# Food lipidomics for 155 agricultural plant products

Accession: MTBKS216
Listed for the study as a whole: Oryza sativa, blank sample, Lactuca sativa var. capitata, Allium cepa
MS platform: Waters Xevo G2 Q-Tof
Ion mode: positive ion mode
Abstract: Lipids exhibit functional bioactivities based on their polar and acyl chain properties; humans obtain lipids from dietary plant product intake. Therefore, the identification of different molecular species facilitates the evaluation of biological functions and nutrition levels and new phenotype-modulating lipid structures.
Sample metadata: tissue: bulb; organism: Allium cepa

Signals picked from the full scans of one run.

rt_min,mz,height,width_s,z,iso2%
6.29,691.512,5.6e2,2,-,-
6.29,844.692,4.6e2,2,-,-
6.30,165.092,8.9e2,5,-,-
6.30,1031.762,8.7e2,2,-,-
6.30,985.785,5.4e2,2,-,-
6.30,1040.856,5.1e2,2,-,-
6.30,1032.800,4.9e2,3,-,-
6.30,712.491,7.7e2,7,-,-
6.30,601.522,5.3e2,3,1,-
6.30,171.150,3.5e2,2,-,-
6.30,1116.704,2.8e2,4,-,-
6.30,190.958,9.4e2,13,-,-
6.30,1027.864,3.8e2,3,-,-
6.30,578.531,3.0e2,2,-,-
6.31,1066.848,7.8e2,4,-,-
6.31,603.528,7.1e2,4,-,-
6.31,784.586,4.3e2,6,-,-
6.31,688.490,1.0e3,20,1,-
6.31,716.654,3.4e2,3,-,-
6.32,680.620,4.0e2,3,-,-
6.32,684.606,1.0e3,3,-,-
6.32,703.635,8.6e2,1,-,-
6.32,686.614,7.2e2,3,-,-
6.32,587.500,7.2e2,3,-,-
6.32,711.618,4.8e2,4,-,-
6.32,710.484,4.7e2,1,-,-
6.32,1046.731,4.2e2,3,-,-
6.32,716.512,3.4e2,1,-,-
6.32,1115.690,2.8e2,1,-,-
6.32,338.348,2.8e2,5,-,-
6.33,831.674,4.4e2,3,-,-
6.33,760.586,3.5e2,2,-,-
6.33,604.519,2.9e2,1,-,-
6.33,199.170,2.9e2,6,-,-
6.33,728.649,8.5e2,3,-,-
6.33,190.964,4.8e2,2,-,-
6.33,729.643,4.6e2,3,-,-
6.33,1039.836,4.5e2,4,-,-
6.33,843.658,4.4e2,4,-,-
6.34,686.582,5.4e2,3,-,-
6.34,713.680,4.8e2,4,-,-
6.34,1068.877,4.6e2,1,-,-
6.34,769.670,3.8e2,2,-,-
6.34,830.660,1.0e3,6,-,-
6.34,683.602,6.1e2,4,-,-
6.34,844.598,5.2e2,6,-,-
6.34,694.679,2.8e2,1,-,-
6.34,118.086,4.6e2,2,-,-
6.34,1177.832,4.3e2,5,-,-
6.35,710.469,6.3e2,1,-,-
6.35,690.509,5.9e2,2,1,-
6.35,871.581,5.3e2,2,-,-
6.35,770.674,3.8e2,2,-,-
6.35,783.566,9.1e2,5,-,-
6.35,190.957,8.4e2,4,-,-
6.35,884.727,5.8e2,3,-,-
6.35,710.627,3.7e2,2,-,-
6.35,832.682,3.6e2,2,-,-
6.35,714.496,3.6e2,4,-,-
6.35,1032.766,3.5e2,2,-,-
6.35,885.718,3.1e2,2,-,-
6.36,898.656,5.9e2,4,-,-
6.36,899.687,9.8e2,2,-,-
6.36,684.590,6.2e2,1,-,-
6.36,149.935,4.3e2,3,-,-
6.36,427.384,3.8e2,4,-,-
6.36,769.681,3.8e2,3,-,-
6.36,607.574,2.8e2,4,-,-
6.37,898.688,9.9e2,5,-,-
6.37,912.778,7.7e2,2,-,-
6.37,874.657,5.0e2,1,-,-
6.37,576.508,5.0e2,2,-,-
6.37,658.577,9.4e2,3,-,-
6.37,338.345,7.1e2,5,-,-
6.37,690.499,6.0e2,8,-,-
6.37,909.753,3.3e2,4,-,-
6.37,928.766,3.1e2,2,-,-
6.37,872.627,1.1e3,2,-,-
6.37,1172.858,5.5e2,3,-,-
6.37,856.689,5.2e2,4,-,-
6.37,241.203,3.3e2,2,-,-
6.37,872.558,2.8e2,3,-,-
6.39,846.721,7.2e2,3,1,-
6.39,784.587,5.1e2,4,1,-
6.39,207.160,3.2e2,4,-,-
6.39,835.237,5.2e2,2,-,-
6.39,846.619,3.1e2,3,-,-
6.39,1035.823,1.0e3,4,-,-
6.39,982.807,3.7e2,3,-,-
6.40,1034.843,6.9e2,1,-,-
6.40,696.685,6.7e2,2,-,-
6.40,832.244,6.6e2,3,-,-
6.40,129.102,6.0e2,6,-,-
6.40,856.679,5.1e2,2,1,-
6.40,557.490,4.8e2,4,-,-
6.40,279.163,4.1e2,5,-,-
6.40,953.773,3.1e2,4,-,-
6.40,872.706,4.7e2,1,-,-
6.40,1051.824,3.6e2,4,-,-
6.40,834.230,3.5e2,2,-,-
6.40,659.577,3.4e2,5,-,-
6.40,909.733,3.3e2,4,-,-
6.41,392.289,6.3e2,3,-,-
6.41,1056.817,5.9e2,2,1,-
6.41,170.129,9.4e2,3,-,-
6.42,696.670,6.7e2,3,-,-
6.42,752.720,5.8e2,4,-,-
6.42,1056.789,5.4e2,3,-,-
6.42,886.731,5.7e2,2,-,-
6.42,634.570,4.8e2,3,-,-
6.42,167.034,4.6e2,3,-,-
6.42,199.164,3.1e2,2,-,-
6.42,1026.811,3.0e2,1,-,-
6.43,760.577,4.7e2,3,-,-
6.43,622.613,4.6e2,2,-,-
6.43,1034.830,1.1e3,2,-,-
6.43,605.582,4.2e2,2,-,-
6.44,171.150,3.9e2,7,-,-
6.44,753.724,4.2e2,2,-,-
6.45,914.781,3.7e2,3,-,-
6.45,784.577,6.7e2,7,-,-
6.45,1008.811,4.9e2,3,-,-
6.45,690.508,4.9e2,3,-,-
6.45,279.162,2.8e2,2,-,-
6.46,871.567,7.3e2,8,-,-
6.46,689.484,4.4e2,5,-,-
6.46,1035.822,7.8e2,1,-,-
6.46,167.032,4.2e2,1,-,-
6.46,725.652,3.0e2,2,-,-
6.46,844.602,3.2e2,5,-,-
6.47,872.631,7.8e2,4,-,-
6.47,1056.803,3.8e2,2,-,-
6.47,724.658,5.6e2,2,-,-
6.47,695.465,3.7e2,4,-,-
6.48,190.959,8.3e2,3,-,-
6.48,858.677,4.3e2,1,-,-
6.48,1008.770,3.2e2,1,-,-
6.48,689.509,3.1e2,2,-,-
6.48,149.931,1.0e3,35,-,-
6.48,279.152,3.2e2,3,-,-
6.49,871.703,1.0e3,5,-,-
6.49,652.323,4.7e2,1,-,-
6.49,692.337,3.3e2,4,-,-
6.49,858.687,6.8e2,3,-,-
6.49,710.468,4.6e2,4,-,-
6.49,1193.713,5.9e2,4,-,-
6.50,1194.749,2.9e2,2,-,-
6.50,1192.735,2.9e2,2,-,-
6.50,397.381,8.0e2,3,-,-
6.50,616.527,3.5e2,2,-,-
6.50,689.501,2.9e2,2,-,-
6.51,814.664,6.2e2,3,-,-
6.52,1191.751,3.6e2,3,-,-
6.52,760.581,3.3e2,2,-,-
6.52,693.352,2.8e2,2,-,-
6.52,688.503,7.2e2,2,-,-
6.52,772.271,6.1e2,3,-,-
6.52,773.260,3.5e2,2,-,-
6.52,736.657,3.0e2,3,-,-
6.53,615.534,1.1e3,3,-,-
6.53,1193.734,6.9e2,5,-,-
6.53,167.034,6.0e2,2,-,-
6.53,650.318,5.4e2,2,-,-
6.53,715.545,3.9e2,2,-,-
6.53,858.628,3.8e2,3,-,-
6.53,735.658,2.9e2,2,-,-
6.53,616.546,5.5e2,1,-,-
6.53,111.091,3.6e2,1,-,-
6.53,171.151,3.2e2,2,-,-
6.53,859.689,2.7e2,4,-,-
6.53,690.501,4.3e2,1,-,-
6.53,699.578,4.0e2,2,-,-
6.53,573.495,3.3e2,3,-,-
6.54,857.700,9.7e2,2,-,-
6.54,712.483,4.7e2,4,-,-
6.54,653.648,3.5e2,2,-,-
6.54,712.508,3.4e2,2,-,-
6.54,783.592,3.3e2,3,-,-
6.55,632.551,1.0e3,2,-,-
6.55,397.380,7.4e2,3,-,-
6.55,279.162,3.5e2,2,-,-
6.56,688.480,9.2e2,5,1,-
6.57,652.308,5.1e2,3,-,-
6.57,884.719,3.1e2,4,-,-
6.58,573.481,3.7e2,7,1,-
6.59,782.569,9.2e2,2,-,-
6.59,872.656,7.7e2,2,-,-
6.59,754.739,5.2e2,2,-,-
6.59,169.132,3.2e2,4,-,-
6.60,871.576,5.0e2,4,-,-
6.60,951.787,5.3e2,2,-,-
6.60,632.554,5.9e2,1,-,-
6.60,872.700,4.8e2,3,-,-
6.60,856.646,3.4e2,2,1,-
6.61,591.538,5.7e2,2,-,-
6.61,888.742,3.5e2,2,-,-
6.61,893.708,3.1e2,2,-,-
6.61,171.141,3.2e2,2,-,-
6.62,951.764,3.4e2,2,-,-
6.62,171.150,3.3e2,3,-,-
6.62,759.576,7.8e2,8,-,-
6.62,688.507,7.2e2,3,-,-
6.62,873.644,5.1e2,3,-,-
6.62,870.663,4.9e2,2,-,-
6.62,783.588,4.0e2,2,-,-
6.62,1027.849,3.3e2,2,-,-
6.63,188.959,1.0e3,6,-,-
6.63,888.761,5.3e2,3,-,-
6.63,873.721,4.7e2,2,-,-
6.63,884.703,2.8e2,3,-,-
6.64,589.505,7.2e2,1,-,-
6.64,693.444,5.3e2,2,-,-
6.64,715.509,4.3e2,2,-,-
6.64,241.203,4.1e2,2,-,-
6.64,865.691,3.1e2,4,-,-
6.64,889.758,3.0e2,2,-,-
6.64,147.932,9.8e2,3,-,-
6.64,860.733,6.1e2,4,1,-
6.65,1011.826,4.8e2,2,1,-
6.65,171.151,4.3e2,1,-,-
6.65,782.597,3.8e2,2,-,-
6.65,714.510,3.3e2,4,-,-
6.66,689.479,4.9e2,2,-,-
6.66,1010.827,4.7e2,4,-,-
6.66,279.162,3.0e2,2,-,-
6.66,912.767,3.6e2,5,-,-
6.67,1036.836,7.7e2,2,1,-
6.67,1010.810,7.2e2,5,-,-
6.67,147.928,9.5e2,1,-,-
6.67,167.035,4.7e2,2,-,-
6.67,952.798,3.0e2,3,-,-
6.67,149.024,9.4e2,7,-,-
6.67,690.503,9.1e2,3,-,-
6.67,872.711,4.2e2,5,-,-
6.68,1036.820,1.0e3,3,-,-
6.68,392.287,8.0e2,4,-,-
6.68,710.475,4.9e2,4,-,-
6.69,688.487,7.6e2,3,-,-
6.69,886.748,5.5e2,3,-,-
6.69,130.050,4.3e2,2,-,-
6.69,1058.816,3.5e2,2,-,-
6.69,1027.839,2.9e2,3,-,-
6.69,783.569,5.9e2,5,-,-
6.69,1037.869,5.3e2,2,-,-
6.69,912.698,3.8e2,1,-,-
6.70,118.088,4.3e2,5,-,-
6.70,129.103,3.2e2,5,-,-
6.70,911.771,3.2e2,2,-,-
6.70,279.162,3.1e2,1,-,-
6.71,241.205,3.2e2,3,-,-
6.71,1038.854,3.2e2,3,-,-
6.71,139.042,3.2e2,3,-,-
6.71,871.692,5.3e2,3,-,-
6.71,647.580,3.9e2,3,-,-
6.72,886.772,2.8e2,2,-,-
6.72,784.571,4.4e2,2,-,-
6.72,125.109,2.8e2,2,-,-
6.73,870.692,8.0e2,6,-,-
6.73,188.953,6.6e2,5,-,-
6.73,188.961,7.8e2,4,-,-
6.73,167.034,4.1e2,6,-,-
6.73,871.582,3.3e2,4,-,-
6.73,619.344,4.9e2,3,-,-
6.75,872.595,4.2e2,1,-,-
6.75,873.643,2.8e2,6,-,-
6.75,1037.819,4.0e2,2,-,-
6.75,129.105,3.4e2,4,-,-
6.76,783.580,6.2e2,1,-,-
6.76,111.092,3.2e2,1,-,-
6.76,710.666,3.2e2,5,-,-
6.77,740.697,3.2e2,2,-,-
6.77,391.295,9.5e2,2,-,-
6.77,872.609,4.2e2,3,-,-
6.77,871.713,3.4e2,4,-,-
6.78,1063.852,6.6e2,3,-,-
6.78,759.589,5.7e2,3,-,-
6.78,1036.836,5.5e2,2,-,-
6.78,714.522,3.1e2,2,-,-
6.79,688.487,8.4e2,4,-,-
6.79,709.661,6.7e2,3,-,-
6.79,784.586,4.1e2,2,-,-
6.79,1037.833,3.2e2,4,-,-
6.79,427.382,2.9e2,2,-,-
6.79,870.710,5.8e2,1,-,-
6.81,712.509,5.2e2,2,-,-
6.81,872.717,5.1e2,2,-,-
6.81,898.714,3.0e2,3,-,-
6.81,710.472,3.9e2,4,-,-
6.81,167.031,3.6e2,3,-,-
6.81,675.603,3.0e2,3,-,-
6.81,689.491,4.1e2,3,-,-
6.81,693.443,3.5e2,5,-,-
6.81,700.675,3.1e2,4,-,-
6.82,712.491,4.7e2,2,1,-
6.82,870.674,5.9e2,3,-,-
6.82,760.588,4.2e2,4,-,-
6.83,183.103,3.5e2,4,-,-
6.83,603.540,9.5e2,2,-,-
6.83,690.513,4.9e2,3,-,-
6.83,111.094,3.1e2,3,-,-
6.84,690.501,6.2e2,4,-,-
6.84,688.504,6.1e2,3,-,-
6.84,696.644,5.8e2,3,-,-
6.84,169.135,4.2e2,1,-,-
6.84,874.685,4.0e2,2,-,-
6.84,171.146,3.1e2,4,-,-
6.84,190.959,8.7e2,11,-,-
6.84,710.489,5.5e2,2,-,-
6.84,873.628,2.8e2,4,-,-
6.85,603.520,7.5e2,4,-,-
6.85,886.758,6.3e2,2,-,-
6.85,783.578,5.0e2,4,-,-
6.85,392.289,3.6e2,4,-,-
6.85,872.634,4.6e2,2,-,-
6.85,858.618,2.8e2,3,-,-
6.86,759.575,6.6e2,2,-,-
6.86,696.652,5.7e2,3,-,-
6.86,207.160,5.3e2,1,-,-
6.86,906.270,5.0e2,3,-,-
6.86,118.086,4.7e2,3,-,-
6.86,908.267,3.8e2,3,-,-
6.87,209.084,3.8e2,3,-,-
6.87,392.292,3.5e2,2,-,-
6.87,908.249,3.3e2,3,-,-
6.87,886.744,4.7e2,2,-,-
6.87,872.692,3.3e2,2,-,-
6.88,906.258,3.6e2,1,-,-
6.88,241.198,3.1e2,2,-,-
6.88,693.454,5.8e2,3,-,-
6.88,783.564,5.8e2,4,-,-
6.88,129.102,2.9e2,2,-,-
6.88,171.155,2.8e2,3,-,-
6.89,1063.858,5.9e2,4,-,-
6.89,864.627,2.8e2,4,-,-
6.89,1079.878,6.0e2,4,-,-
6.89,712.475,4.5e2,2,-,-
6.89,887.740,3.7e2,5,-,-
6.90,139.050,2.8e2,2,-,-
6.91,1062.843,9.6e2,5,-,-
6.91,914.790,2.8e2,2,-,-
6.91,241.202,3.9e2,2,-,-
6.91,724.645,3.9e2,2,-,-
6.91,141.091,3.8e2,2,-,-
6.91,409.383,3.2e2,1,-,-
6.91,1064.850,2.8e2,4,-,-
6.91,167.030,4.5e2,3,-,-
6.91,714.515,3.7e2,5,-,-
6.91,111.094,3.1e2,3,-,-
6.92,759.561,5.0e2,4,-,-
6.92,1079.860,3.1e2,3,-,-
6.92,427.378,2.8e2,2,-,-
6.92,661.619,2.8e2,2,-,-
6.93,689.498,6.9e2,2,-,-
6.93,758.551,9.2e2,1,-,-
6.93,914.806,3.0e2,2,-,-
6.94,914.765,4.8e2,3,-,-
6.94,712.487,3.1e2,2,-,-
6.94,688.498,9.4e2,3,-,-
6.94,188.959,8.0e2,16,-,-
6.94,661.595,6.8e2,3,-,-
6.94,139.040,3.8e2,3,-,-
6.94,171.140,3.3e2,2,-,-
6.95,954.781,4.7e2,3,-,-
6.95,129.107,4.4e2,3,-,-
6.95,873.620,3.6e2,3,-,-
6.95,660.609,3.2e2,2,-,-
6.96,846.283,5.9e2,2,-,-
6.96,338.341,5.8e2,9,-,-
6.96,660.598,5.2e2,6,-,-
6.96,690.502,3.9e2,2,-,-
6.96,715.500,3.0e2,2,-,-
6.96,427.370,2.9e2,1,-,-
6.96,783.574,1.0e3,2,-,-
6.97,1062.867,3.3e2,1,-,-
6.97,671.468,2.9e2,4,-,-
6.97,716.534,2.8e2,4,-,-
6.97,149.028,7.5e2,2,-,-
6.98,847.291,8.3e2,3,1,-
6.98,167.035,6.5e2,2,-,-
6.98,199.171,2.8e2,4,-,-
6.98,617.343,5.6e2,2,-,-
6.98,643.553,5.4e2,5,-,-
6.98,712.473,4.6e2,2,-,-
6.98,689.509,4.0e2,2,-,-
6.98,1062.851,4.0e2,1,-,-
6.98,207.162,3.6e2,1,-,-
6.98,171.148,3.4e2,3,-,-
6.99,619.353,7.1e2,3,1,-
6.99,710.462,6.6e2,2,-,-
6.99,118.089,3.8e2,2,-,-
6.99,209.082,3.1e2,3,-,-
6.99,188.964,5.6e2,2,-,-
6.99,872.718,3.2e2,1,-,-
6.99,1466.992,2.9e2,3,-,-
6.99,736.673,2.8e2,2,-,-
7.00,848.277,5.1e2,3,-,-
7.00,764.711,4.4e2,2,-,-
7.00,750.697,4.0e2,3,-,-
7.00,241.207,3.4e2,2,-,-
7.00,764.692,4.2e2,3,1,-
